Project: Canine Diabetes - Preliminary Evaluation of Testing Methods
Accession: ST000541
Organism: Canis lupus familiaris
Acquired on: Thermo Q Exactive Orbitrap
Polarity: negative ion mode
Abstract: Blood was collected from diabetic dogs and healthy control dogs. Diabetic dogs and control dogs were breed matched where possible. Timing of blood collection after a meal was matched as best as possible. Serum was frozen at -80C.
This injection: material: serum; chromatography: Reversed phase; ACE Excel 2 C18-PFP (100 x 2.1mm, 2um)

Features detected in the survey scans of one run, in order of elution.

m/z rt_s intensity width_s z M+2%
186.077 447 7.7e4 5 - -
151.040 448 2.9e5 3 - -
305.963 448 1.0e5 2 - -
229.156 448 8.4e4 2 - -
221.093 448 1.2e5 2 - -
203.997 448 1.1e5 3 - -
172.098 448 8.0e4 2 - -
239.009 448 2.2e5 2 - -
311.008 448 2.0e5 2 1 -
317.025 448 1.1e5 2 - -
385.090 448 7.9e4 1 - -
204.030 448 7.6e4 2 - -
135.045 448 7.3e4 2 - -
230.103 449 1.3e5 2 - -
252.034 449 6.3e5 2 1 4
190.928 449 4.4e5 79 1 -
166.924 450 1.8e5 79 - -
158.979 450 1.6e5 77 - -
167.038 450 9.0e4 3 - -
242.943 450 4.5e5 77 - -
175.959 450 1.4e5 79 - -
172.941 450 8.3e4 10 - -
279.099 451 8.6e4 2 1 -
295.091 451 1.4e5 2 1 -
146.939 451 2.9e5 79 - -
411.127 451 1.7e5 2 1 -
216.067 451 8.7e4 2 - -
195.114 451 8.6e4 2 - -
164.927 452 5.4e5 79 1 -
180.973 452 4.1e5 82 - -
242.049 452 3.1e5 2 1 4
208.061 452 4.6e5 2 1 -
252.979 452 9.1e4 2 - -
145.051 452 2.1e5 3 1 -
310.931 453 9.5e4 66 - -
261.007 453 3.7e5 2 1 4
245.990 454 4.9e5 3 - -
170.871 454 7.4e4 11 - -
157.051 454 3.5e5 2 1 -
172.041 454 1.3e5 3 - -
169.051 454 9.6e4 2 - -
172.098 454 1.3e5 2 - -
144.046 455 3.3e5 2 - -
304.914 455 1.2e5 74 - -
248.960 455 1.3e5 12 - -
131.071 456 4.3e5 2 1 -
295.091 456 3.0e5 2 1 -
285.062 456 9.2e4 1 - -
401.027 456 8.1e4 1 - -
119.947 456 7.4e4 8 - -
188.093 456 4.3e5 1 1 -
245.103 456 3.8e5 1 1 -
106.041 456 3.3e5 109 - -
152.047 456 2.3e5 74 - -
97.004 456 1.5e5 1 - -
140.047 456 1.1e5 79 - -
127.051 456 1.1e5 91 - -
148.052 456 8.4e4 64 - -
336.059 456 7.1e4 3 - -
246.992 456 6.2e5 3 1 -
170.082 456 4.9e5 1 1 -
311.074 456 4.7e5 2 - -
220.940 456 4.3e5 4 1 -
113.036 456 2.3e5 90 - -
155.046 456 9.7e4 81 - -
129.031 456 9.5e4 23 - -
119.053 456 8.7e4 1 - -
174.987 456 8.6e4 3 - -
263.103 456 8.6e4 1 - -
251.067 456 8.0e4 2 - -
74.023 456 7.2e4 1 - -
274.089 457 6.2e5 2 1 4
145.051 457 2.5e5 3 - -
291.054 457 1.6e5 2 - -
348.130 457 1.4e5 3 1 -
247.040 457 8.6e4 2 - -
133.014 457 5.3e5 3 1 -
249.007 457 2.0e5 2 - -
494.144 457 1.7e5 2 1 -
259.109 457 1.2e5 1 - -
179.056 457 1.1e5 33 - -
242.078 457 9.2e4 2 - -
445.128 457 8.8e4 2 - -
413.210 457 8.6e4 2 1 -
210.077 457 8.6e4 2 - -
232.108 457 8.2e4 2 - -
219.078 457 2.1e5 3 - -
252.107 457 1.5e5 2 - -
251.018 457 1.2e5 2 - -
217.062 457 1.2e5 2 - -
237.043 457 1.1e5 2 - -
168.067 457 1.1e5 2 - -
164.047 457 8.9e4 48 - -
293.114 457 8.1e4 1 - -
181.051 457 7.8e4 3 - -
116.050 457 6.0e5 2 - -
655.226 457 2.4e5 2 1 8
72.993 457 2.3e5 27 - -
278.106 457 1.9e5 2 - -
243.991 457 1.6e5 2 - -
74.024 457 1.5e5 1 - -
293.151 457 1.2e5 2 - -
97.040 457 1.1e5 7 - -
118.999 457 1.1e5 3 - -
652.230 457 1.0e5 2 1 -
94.980 457 8.5e4 3 - -
215.092 457 7.9e4 3 - -
131.999 457 7.2e4 2 - -
165.019 457 4.4e5 3 - -
649.209 457 4.4e5 2 1 10
497.142 457 3.7e5 3 1 -
132.995 457 2.8e5 2 - -
201.067 457 2.7e5 2 - -
665.182 457 2.0e5 2 - -
260.103 457 1.6e5 2 - -
301.060 457 1.6e5 2 - -
225.063 457 1.3e5 4 - -
159.093 457 1.2e5 2 - -
142.066 457 1.2e5 2 - -
507.098 457 1.2e5 3 1 -
247.071 457 1.1e5 2 - -
717.198 457 1.0e5 3 1 -
377.030 457 8.7e4 4 - -
210.972 457 7.3e4 3 - -
188.986 458 4.6e5 3 - -
181.000 458 2.5e5 2 - -
116.035 458 1.4e5 106 - -
875.283 458 1.2e5 2 1 -
358.187 458 1.2e5 1 - -
279.099 458 2.3e5 2 1 -
187.061 458 1.6e5 4 - -
261.087 458 9.7e4 2 - -
117.019 458 1.2e5 3 - -
82.971 458 1.1e5 12 - -
666.185 458 7.6e4 2 - -
216.981 458 1.5e5 2 - -
347.110 458 1.3e5 1 - -
82.954 458 7.3e4 3 - -
263.038 458 2.3e5 4 - -
175.025 458 1.4e5 2 - -
136.040 458 1.3e5 2 - -
284.125 458 1.2e5 2 - -
113.024 458 9.6e4 3 - -
323.042 458 9.2e4 4 - -
259.119 458 8.5e4 2 - -
231.087 458 7.8e4 3 - -
339.057 459 3.4e5 4 - -
262.045 459 9.5e4 3 - -
210.088 459 9.1e4 2 - -
173.093 459 3.2e5 2 1 -
130.087 459 2.8e5 2 1 -
323.012 459 1.2e5 2 - -
380.060 459 9.7e4 2 - -
329.029 459 8.8e4 3 - -
97.004 459 1.9e5 2 - -
349.013 459 1.4e5 3 1 -
401.028 459 1.4e5 2 1 -
202.072 459 1.3e5 4 - -
119.947 459 1.0e5 35 - -
372.093 460 5.1e5 2 1 -
257.151 460 1.0e5 2 - -
173.082 460 7.3e4 3 - -
218.946 460 1.5e5 27 - -
269.067 460 2.7e5 2 1 -
178.978 460 7.4e4 52 - -
92.025 461 1.5e5 11 - -
261.007 461 7.7e4 2 - -
144.045 461 4.5e5 2 - -
172.040 461 2.0e5 2 - -
190.051 461 1.4e5 2 - -
317.993 461 8.3e4 2 1 -
245.994 461 8.2e4 2 - -
256.023 461 2.8e5 2 1 -
198.936 461 9.2e4 64 - -
223.109 461 3.9e5 2 1 -
245.103 461 8.2e4 2 - -
262.127 462 7.2e4 2 - -
259.108 462 3.9e5 2 1 -
217.018 462 2.1e5 3 1 -
175.097 462 7.6e4 2 - -
127.040 463 1.1e5 3 - -
138.056 463 4.8e5 2 1 -
182.046 463 2.5e5 2 - -
184.062 463 2.2e5 2 1 -
250.033 463 9.6e4 2 - -
233.096 464 9.8e4 2 1 -
146.961 464 2.4e5 141 - -
231.992 464 1.2e5 3 - -
240.085 464 1.0e5 2 - -
292.086 465 2.0e5 2 1 -
279.990 465 1.2e5 3 1 -
315.096 465 1.0e5 2 1 -
313.086 466 1.0e5 2 1 -
92.025 467 1.5e5 4 - -
200.986 468 3.6e5 3 1 5
199.059 468 1.4e5 3 - -
203.002 468 5.4e5 3 1 6
235.026 469 1.7e5 3 1 -
92.025 469 1.4e5 3 - -
173.093 469 3.5e5 2 1 -
